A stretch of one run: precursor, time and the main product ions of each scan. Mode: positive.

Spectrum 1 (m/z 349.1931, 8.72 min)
strong (>30%): 129.990 145.958 166.076 196.930 204.771 220.994 261.101 265.958 279.919 282.943 291.259 304.887 308.231 310.320 311.116 347.133

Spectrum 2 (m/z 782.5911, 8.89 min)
strong (>30%): 184.073 780.559
medium (5-30%): 105.007 124.996 146.982 185.081 186.238 288.931 298.147 335.887 353.303 354.890 375.833 448.265 467.252 469.931 478.324 480.312 490.869 496.336 526.338 543.479 577.521 578.515 579.529 583.857 597.462 599.508 599.609 600.496 603.537 724.495 745.671 749.484 757.547 765.456

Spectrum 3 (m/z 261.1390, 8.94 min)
strong (>30%): 134.006 140.141 157.049 207.135 217.087 217.125 217.157 223.842 226.143 231.839 244.758 256.900 259.081 259.107

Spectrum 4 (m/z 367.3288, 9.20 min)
strong (>30%): 157.104 175.144 186.092 219.211 220.926 234.863 266.202 270.238 283.114 298.007 301.119 322.129 324.898 325.246 327.197 332.901 336.778 347.171 348.269 350.269 350.346 351.320 363.168 364.713 364.819 365.096 365.137 365.226 365.303

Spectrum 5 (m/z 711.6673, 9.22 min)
strong (>30%): 367.316
medium (5-30%): 122.091 165.075 203.029 216.940 226.948 231.040 272.753 280.989 299.829 310.796 313.207 322.993 338.173 338.759 353.267 357.206 363.372 365.134 367.251 368.322 369.325 370.748 402.198 447.288 465.902 564.176 579.907 613.208 708.630 709.462
weak (<5%): 162.042 299.933 356.792 365.298 371.154

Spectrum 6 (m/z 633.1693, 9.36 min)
strong (>30%): 355.069 371.101 373.101 374.096 447.118
medium (5-30%): 209.035 223.064 224.068 225.058 227.044 238.253 246.182 267.002 281.059 284.048 285.008 297.080 298.089 299.059 329.239 330.241 342.019 356.083 357.073 360.032 362.925 372.101 375.105 379.289 431.091 574.358 587.521 610.389 616.602 617.613 621.940

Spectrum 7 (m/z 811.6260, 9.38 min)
strong (>30%): 184.073
medium (5-30%): 109.104 114.052 124.999 143.086 146.981 166.063 183.884 198.096 352.193 390.298 433.138 441.317 442.322 455.274 513.349 528.386 531.528 583.905 606.545 610.556 640.498 651.613 685.036 698.467 699.988 735.865 743.494 744.439 749.517 750.509 753.482 793.460 807.566 808.581 809.586

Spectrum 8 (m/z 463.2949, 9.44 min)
strong (>30%): 463.301
medium (5-30%): 244.133 255.229 294.200 311.313 327.921 337.187 339.221 341.342 359.210 377.192 393.221 415.185 419.220 420.206 428.283 455.331 459.241 460.777 461.358 461.392

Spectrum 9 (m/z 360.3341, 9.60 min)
strong (>30%): 107.145 149.024 171.074 171.202 176.950 176.968 178.999 185.189 205.056 211.880 226.953 232.084 267.268 269.236 275.913 288.083 293.279 314.843 319.094 320.264 341.302 342.308 358.143 358.230 358.283

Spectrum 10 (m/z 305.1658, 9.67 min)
strong (>30%): 113.056 113.083 130.072 146.856 173.080 184.859 214.780 239.108 258.101 263.905 293.256 303.104 303.188

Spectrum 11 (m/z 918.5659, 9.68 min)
strong (>30%): 136.131 146.983 190.927 226.952 242.918 265.960 294.941 309.938 341.931 353.898 366.908 384.893 425.266 443.878 488.910 546.177 560.832 577.528 578.519 644.902 678.000 711.971 733.617 743.891 782.563 783.856 790.992 821.557 847.389 849.597 916.580
medium (5-30%): 203.060 216.129 235.775 352.944 697.474

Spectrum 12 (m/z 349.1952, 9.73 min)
strong (>30%): 136.154 145.958 209.046 215.066 220.997 241.925 257.134 303.909 347.131 347.190

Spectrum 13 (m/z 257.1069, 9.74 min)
strong (>30%): 135.111 147.931 173.021 173.157 187.057 192.003 205.002 229.850 239.147 243.130 255.118

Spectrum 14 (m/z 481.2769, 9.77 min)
strong (>30%): 97.997 137.133 144.077 231.079 255.232 312.915 349.845 361.335 364.379 393.216 394.270 413.267 415.242 415.899 427.201 442.262 442.300 478.187 478.481 479.209 479.242 479.301

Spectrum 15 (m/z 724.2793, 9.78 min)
strong (>30%): 683.231 684.232 685.229
medium (5-30%): 667.199 668.205 669.204 686.233 721.497 722.495
weak (<5%): 108.086 128.951 146.978 161.117 226.952 241.193 379.320 386.233 387.983 399.071 401.062 415.107 431.918 437.405 517.604 532.010 549.222 550.719 586.868 627.177 628.170 629.173 665.002 683.604 687.239 722.535 722.633

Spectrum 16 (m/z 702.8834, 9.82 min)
strong (>30%): 184.074
medium (5-30%): 95.942 125.005 148.016 185.082 213.174 219.111 226.954 245.104 283.151 283.188 294.949 328.177 341.203 359.040 362.927 405.121 430.921 431.923 443.799 498.904 532.887 549.041 558.775 564.863 566.877 566.912 571.320 579.271 580.339 631.523 635.283 698.941 699.331 699.466 701.268

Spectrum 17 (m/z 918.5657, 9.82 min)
strong (>30%): 146.982 158.961 200.948 216.935 226.951 336.935 409.916 466.255 525.305 577.524 578.854 684.953 723.495 756.555 779.552 783.574 851.570
medium (5-30%): 124.901 349.200 408.897 414.675 441.351 469.341 514.824 514.865 548.840 559.513 597.808 650.786 710.481 725.519 741.880 778.541 782.578 784.570 834.587

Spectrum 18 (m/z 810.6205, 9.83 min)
strong (>30%): 184.074
medium (5-30%): 120.088 121.999 124.997 146.982 158.963 185.065 219.226 226.948 248.219 265.974 367.179 393.304 405.001 432.907 440.461 447.895 467.253 537.903 608.155 663.198 676.880 697.477 702.884 756.599 806.573 807.567 808.008 808.586 808.726
weak (<5%): 131.081 175.060 266.972 362.922 461.226 579.515

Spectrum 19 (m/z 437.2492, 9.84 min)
strong (>30%): 133.098 158.970 174.934 185.894 199.002 205.076 227.141 298.852 314.071 320.864 335.119 343.120 361.332 365.804 368.034 369.268 371.166 372.156 379.391 394.089 435.232

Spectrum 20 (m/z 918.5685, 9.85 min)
strong (>30%): 146.983 158.960 161.119 226.951 237.226 244.037 266.962 271.178 300.230 304.981 457.286 460.470 467.257 478.322 543.929 565.967 577.515 599.498 604.413 658.003 660.976 677.970 725.492 745.933 782.572 782.637 783.572 786.549 843.156 847.494 851.567 851.855 853.574 854.807 854.871 905.807

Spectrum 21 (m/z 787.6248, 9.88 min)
strong (>30%): 184.072 783.567
medium (5-30%): 123.115 146.982 183.065 185.078 195.000 226.952 239.234 324.905 339.293 378.907 385.242 394.298 395.322 418.231 428.284 430.909 440.941 442.220 450.107 493.853 498.910 551.499 573.472 576.439 601.529 611.082 699.346 764.180 778.529 782.563 784.465 784.586 785.568 786.074

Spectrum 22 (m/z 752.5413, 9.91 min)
strong (>30%): 146.980 184.072 551.501 750.500
medium (5-30%): 123.115 134.091 147.986 159.108 185.076 216.920 226.955 239.236 269.222 272.076 309.994 355.254 361.285 365.260 390.286 414.869 438.967 480.836 540.459 552.505 573.476 574.503 592.387 641.163 660.833 685.427 697.464 718.580 733.563 747.868 749.528 750.989

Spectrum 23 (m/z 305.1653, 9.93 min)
strong (>30%): 112.849 158.978 160.973 201.016 208.891 243.760 264.167 275.048 277.041 277.074 303.100 303.149
medium (5-30%): 303.301

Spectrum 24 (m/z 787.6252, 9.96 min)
strong (>30%): 184.073
medium (5-30%): 125.999 185.078 271.158 566.892 578.521 579.510 580.559 654.552 724.506 783.568 784.577 785.514 785.591
weak (<5%): 111.143 121.104 143.183 169.149 178.991 186.073 226.959 319.076 413.229 454.873 476.318 487.933 514.883 547.144 601.613 607.468 607.571 650.501 725.512 727.465 768.608 778.585

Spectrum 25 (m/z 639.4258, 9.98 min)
strong (>30%): 97.068 129.983 150.126 159.967 160.978 181.126 184.102 219.182 221.230 226.948 228.952 231.055 245.110 247.216 284.948 300.971 311.298 328.115 357.364 362.921 368.866 375.209 388.222 401.943 430.922 434.953 435.041 437.942 439.901 451.835 501.878 506.126 636.416 636.524 637.375 637.413

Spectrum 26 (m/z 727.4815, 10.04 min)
strong (>30%): 184.073 361.274 362.272 364.260 724.525 725.549
medium (5-30%): 119.089 158.970 168.146 170.089 184.897 185.078 199.151 203.180 226.955 242.931 266.290 287.253 318.906 330.282 362.903 362.933 366.269 380.942 460.286 583.519 592.522 600.872 640.499 675.442 685.430 705.959 719.508 723.509 725.018 725.455

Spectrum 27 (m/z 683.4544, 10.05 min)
strong (>30%): 184.105 192.083 216.914 219.108 226.953 269.193 279.164 291.229 305.172 323.258 342.962 359.029 375.086 410.859 417.007 447.293 496.838 551.346 555.239 580.008 584.449 601.272 612.658 613.341 616.347 618.947 637.416 637.853 649.857 676.937 677.051 679.917 680.451 681.343 681.380 681.482

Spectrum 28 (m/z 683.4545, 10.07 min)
strong (>30%): 129.981 146.984 158.962 200.120 200.965 226.956 242.922 243.940 265.962 294.965 315.889 331.183 341.019 359.425 362.918 372.163 381.280 394.950 447.773 478.335 508.892 514.301 597.332 613.345 614.348 617.502 617.582 618.462 619.512 673.887 679.295 679.469 679.933 680.445 681.482

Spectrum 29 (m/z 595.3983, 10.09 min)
strong (>30%): 171.066 173.078 174.082 200.954 226.769 226.949 252.870 259.115 265.962 297.825 313.270 339.294 342.218 383.322 388.857 391.913 393.903 420.888 456.848 462.864 482.762 509.273 524.835 525.280 529.325 539.271 546.280 546.433 550.309 576.205 577.366 592.500 593.283
medium (5-30%): 593.355 593.512

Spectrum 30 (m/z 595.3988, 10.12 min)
strong (>30%): 173.083 216.923 226.950 237.974 245.144 253.880 265.958 296.994 339.287 346.793 355.126 386.233 388.288 399.124 415.955 418.047 460.892 463.133 469.237 471.273 507.250 523.764 525.281 526.285 528.295 551.284 558.450 574.148 577.562 592.498 592.880 593.290 593.391 593.865
medium (5-30%): 484.884 523.281

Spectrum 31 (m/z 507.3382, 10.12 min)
strong (>30%): 142.055 186.899 226.969 229.063 289.191 312.152 332.193 371.814 377.938 381.186 381.287 381.326 385.205 389.167 402.262 416.162 425.163 433.238 437.231 438.233 440.226 441.283 442.308 459.211 487.283 496.811 504.262 504.337 504.834 505.113 505.307

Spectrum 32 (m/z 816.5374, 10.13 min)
strong (>30%): 146.981 158.965 184.074 185.078 198.983 200.951 239.923 243.918 245.110 265.964 270.972 282.960 339.283 387.799 419.138 440.961 520.087 573.524 631.572 747.628 782.525 813.859
medium (5-30%): 216.921 226.946 254.940 295.146 340.288 367.038 395.337 412.247 430.918 663.469 758.514 773.452 782.577 814.620

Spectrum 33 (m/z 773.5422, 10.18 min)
strong (>30%): 226.951 771.484
medium (5-30%): 110.107 184.075 186.089 226.822 243.940 247.201 288.181 289.205 294.954 301.119 337.271 358.361 401.935 430.921 431.912 433.229 441.305 461.263 478.360 498.908 499.901 573.477 575.522 595.452 634.873 689.541 693.439 709.854 729.483 730.513 769.589 770.570 771.612 771.632

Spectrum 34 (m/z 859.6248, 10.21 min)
strong (>30%): 441.298
medium (5-30%): 104.110 146.846 158.957 184.082 216.917 226.951 242.928 267.124 285.993 288.921 296.015 305.983 315.158 316.937 330.253 382.823 424.311 428.942 430.930 440.331 441.028 442.303 443.307 445.871 455.309 459.906 469.245 475.298 518.337 556.857 592.808 654.567 753.177 851.564 857.493

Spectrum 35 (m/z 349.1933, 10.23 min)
strong (>30%): 158.965 173.131 177.885 219.904 226.955 242.033 245.852 265.851 275.087 280.919 304.266 347.127 347.167

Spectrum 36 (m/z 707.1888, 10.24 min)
strong (>30%): 184.073 224.060 226.951 265.958 269.111 270.975 284.052 287.128 289.181 330.130 343.011 375.101 431.157 505.947 586.759 639.401 644.401 693.529 705.431 705.615
medium (5-30%): 158.967 247.198 313.274 337.158 341.019 341.048 355.078 362.926 425.225 441.297 463.780 481.329 504.338 539.978 639.492 703.471

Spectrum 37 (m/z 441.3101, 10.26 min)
strong (>30%): 107.968 143.107 165.095 190.020 204.057 231.124 236.068 247.310 251.199 262.882 271.156 275.117 280.202 295.262 301.976 308.892 314.913 315.160 316.161 333.166 341.182 371.219 410.258 421.770 438.171 438.243 439.239 439.300 439.341 439.759
medium (5-30%): 213.139 270.222

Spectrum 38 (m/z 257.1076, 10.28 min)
strong (>30%): 143.946 163.029 167.090 174.905 184.075 185.111 189.054 195.142 207.040 217.178 225.082 239.153 240.151 240.938 249.279 255.181

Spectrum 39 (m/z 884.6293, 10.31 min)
strong (>30%): 158.967 162.019 200.962 216.917 218.131 226.952 269.974 285.996 305.988 346.904 379.103 396.287 421.243 441.304 467.299 468.328 470.319 492.245 498.906 504.927 540.801 543.089 551.518 569.467 573.481 596.928 615.211 662.603 693.439 722.350 756.560 781.618 796.613 815.523 816.543 881.585

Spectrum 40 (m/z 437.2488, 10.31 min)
strong (>30%): 140.975 146.998 184.075 209.115 252.879 278.148 284.260 301.137 320.866 333.180 371.154 376.200 378.739 388.857 397.984 402.274 423.254 435.225 435.431
medium (5-30%): 371.212 435.260

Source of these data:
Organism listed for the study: Homo sapiens
Instrument: maXis
Preparation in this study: Samples extracted with ethyl acetate or methanol; analysed by LC-MS/MS on a maXis qTOF instrument.
Run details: clinical group: cystic fibrosis; extract: methanol
Project: Lung cysticFibrosis tandemMS
